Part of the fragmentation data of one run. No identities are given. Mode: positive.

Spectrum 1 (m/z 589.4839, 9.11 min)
# STRONG (15-100%)
587.5477
# WEAK (0-15%)
147.1122 259.2084 313.2727 333.2473 587.4733

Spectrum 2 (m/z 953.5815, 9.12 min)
# STRONG (15-100%)
953.5820
# WEAK (0-15%)
597.4191 659.3560 660.3666 697.3376 698.3436 791.5251 813.5116 814.5153 951.5986

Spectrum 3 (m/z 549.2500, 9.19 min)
# STRONG (15-100%)
549.2504
# WEAK (0-15%)
293.1333 438.2084 464.2157 465.2249 505.2541

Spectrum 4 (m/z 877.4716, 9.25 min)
# STRONG (15-100%)
877.4717
# WEAK (0-15%)
583.2568 584.2602 621.2376 622.2396

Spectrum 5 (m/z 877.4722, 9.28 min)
# STRONG (15-100%)
877.4728
# WEAK (0-15%)
583.2507 621.2346 622.2349

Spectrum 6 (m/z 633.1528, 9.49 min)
# STRONG (15-100%)
633.1483
# WEAK (0-15%)
357.0663

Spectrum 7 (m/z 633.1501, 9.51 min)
# STRONG (15-100%)
633.1498

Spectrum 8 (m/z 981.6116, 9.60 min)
# STRONG (15-100%)
981.6124
# WEAK (0-15%)
697.3433 698.3432 831.4666 979.5994

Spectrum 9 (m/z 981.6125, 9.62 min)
# STRONG (15-100%)
981.6107
# WEAK (0-15%)
697.3410 698.3466 979.5812

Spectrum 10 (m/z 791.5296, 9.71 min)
# STRONG (15-100%)
184.0725 791.5286
# WEAK (0-15%)
497.3127 535.2857

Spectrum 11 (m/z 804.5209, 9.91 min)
# STRONG (15-100%)
736.5316 737.5355
# WEAK (0-15%)
184.0741 738.5475 783.5770

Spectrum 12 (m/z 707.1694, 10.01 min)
# STRONG (15-100%)
707.1693
# WEAK (0-15%)
707.5227

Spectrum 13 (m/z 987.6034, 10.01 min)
# STRONG (15-100%)
987.6020
# WEAK (0-15%)
681.3386 682.3575

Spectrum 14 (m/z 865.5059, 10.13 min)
# STRONG (15-100%)
797.5191 798.5236
# WEAK (0-15%)
519.2914 520.2938 799.5219 800.5264

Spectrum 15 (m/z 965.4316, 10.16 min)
# STRONG (15-100%)
797.5170 798.5203
# WEAK (0-15%)
195.0871 519.2905 799.5165

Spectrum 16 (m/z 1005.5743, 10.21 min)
# STRONG (15-100%)
937.5873 938.5925
# WEAK (0-15%)
939.5941 940.6010

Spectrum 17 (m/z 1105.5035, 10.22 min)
# STRONG (15-100%)
937.5879 938.5927
# WEAK (0-15%)
195.0898 939.5947 940.6094

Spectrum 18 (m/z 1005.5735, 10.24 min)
# STRONG (15-100%)
937.5850 938.5901 939.5920
# WEAK (0-15%)
940.5931

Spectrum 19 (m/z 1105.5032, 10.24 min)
# STRONG (15-100%)
937.5841 938.5924 939.6000
# WEAK (0-15%)
939.5428 940.6042 963.5943 964.6001

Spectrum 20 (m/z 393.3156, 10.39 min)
# STRONG (15-100%)
253.1564 268.1827 269.1860 393.3170
# WEAK (0-15%)
83.0887 109.1004 123.1120 171.1166 173.0979 183.1173 184.8886 195.1136 197.1330 199.1125 211.1493 213.1285 215.1397 224.1546 225.1661 226.1707 227.1429 239.1405 241.1594 267.1726

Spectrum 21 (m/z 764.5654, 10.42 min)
# STRONG (15-100%)
764.5652
# WEAK (0-15%)
763.5158

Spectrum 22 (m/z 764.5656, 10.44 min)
# STRONG (15-100%)
764.5654
# WEAK (0-15%)
482.3092

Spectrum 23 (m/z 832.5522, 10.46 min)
# STRONG (15-100%)
764.5659 765.5707
# WEAK (0-15%)
766.5176 766.5747 767.5734 776.5707 828.5516 829.0523 829.5547 830.0634 830.5682

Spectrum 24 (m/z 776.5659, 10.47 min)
# STRONG (15-100%)
776.5645
# WEAK (0-15%)
184.0721 346.2728 371.0975 496.3312 774.5055 774.5458

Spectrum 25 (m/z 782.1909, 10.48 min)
# STRONG (15-100%)
778.5733 782.1902
# WEAK (0-15%)
184.0753 779.5792

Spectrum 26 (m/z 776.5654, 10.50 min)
# STRONG (15-100%)
184.0745 776.5641
# WEAK (0-15%)
200.9521 773.5595

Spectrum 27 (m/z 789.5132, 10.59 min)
# STRONG (15-100%)
789.5119
# WEAK (0-15%)
295.9011 511.2931 533.2676 534.2759 613.4877 787.5184

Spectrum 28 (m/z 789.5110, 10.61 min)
# STRONG (15-100%)
787.5316 789.5135
# WEAK (0-15%)
511.2854 533.2739 613.4763

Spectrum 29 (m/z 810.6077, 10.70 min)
# STRONG (15-100%)
810.6058
# WEAK (0-15%)
280.2662 634.5799 635.5820 652.5914 653.5859

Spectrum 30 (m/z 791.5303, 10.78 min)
# STRONG (15-100%)
608.5650 791.5291
# WEAK (0-15%)
262.2525 263.2386 280.2647 281.2663 298.2770 317.8811 377.2660 590.5459 591.5572 609.5651 610.5739 626.5682 627.5701

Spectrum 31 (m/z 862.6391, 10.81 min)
# STRONG (15-100%)
583.2552 605.2349 801.5583 862.6353
# WEAK (0-15%)
802.5539 859.0862 859.5901

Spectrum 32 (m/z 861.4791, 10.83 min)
# STRONG (15-100%)
861.4764
# WEAK (0-15%)
583.2459 605.2355 662.6052 663.6111 801.5519 858.5887 859.0894 859.5923

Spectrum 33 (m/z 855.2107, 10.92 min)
# STRONG (15-100%)
855.2087

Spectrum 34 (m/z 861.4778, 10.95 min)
# STRONG (15-100%)
861.4783
# WEAK (0-15%)
226.9515 583.2469 584.2510 605.2347 606.2379 639.4979 802.5381 858.2068 858.5729 859.0834 859.2189

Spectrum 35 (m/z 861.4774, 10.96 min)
# STRONG (15-100%)
861.4761
# WEAK (0-15%)
270.9869 583.2484 584.2565 605.2369 606.2369 793.6007 858.2031 858.5754 859.0687

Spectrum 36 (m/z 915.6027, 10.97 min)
# STRONG (15-100%)
915.6057
# WEAK (0-15%)
295.8821 659.3720 861.4766 913.6691

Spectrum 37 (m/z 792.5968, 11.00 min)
# STRONG (15-100%)
792.5961
# WEAK (0-15%)
262.2481 317.8784 789.5515 790.5488

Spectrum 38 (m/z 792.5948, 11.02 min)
# STRONG (15-100%)
792.5984
# WEAK (0-15%)
262.2521 295.8994 317.8791 789.5456 790.5134

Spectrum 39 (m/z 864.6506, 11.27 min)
# STRONG (15-100%)
861.4809 864.6523
# WEAK (0-15%)
226.9502 317.8828 862.4869

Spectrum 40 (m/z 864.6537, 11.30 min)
# STRONG (15-100%)
864.6542
# WEAK (0-15%)
861.4805 862.4778

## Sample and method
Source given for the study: food metagenome
Mass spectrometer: maXis
Material: Pu'er tea
Method: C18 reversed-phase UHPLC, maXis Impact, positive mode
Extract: ethanol
Dataset: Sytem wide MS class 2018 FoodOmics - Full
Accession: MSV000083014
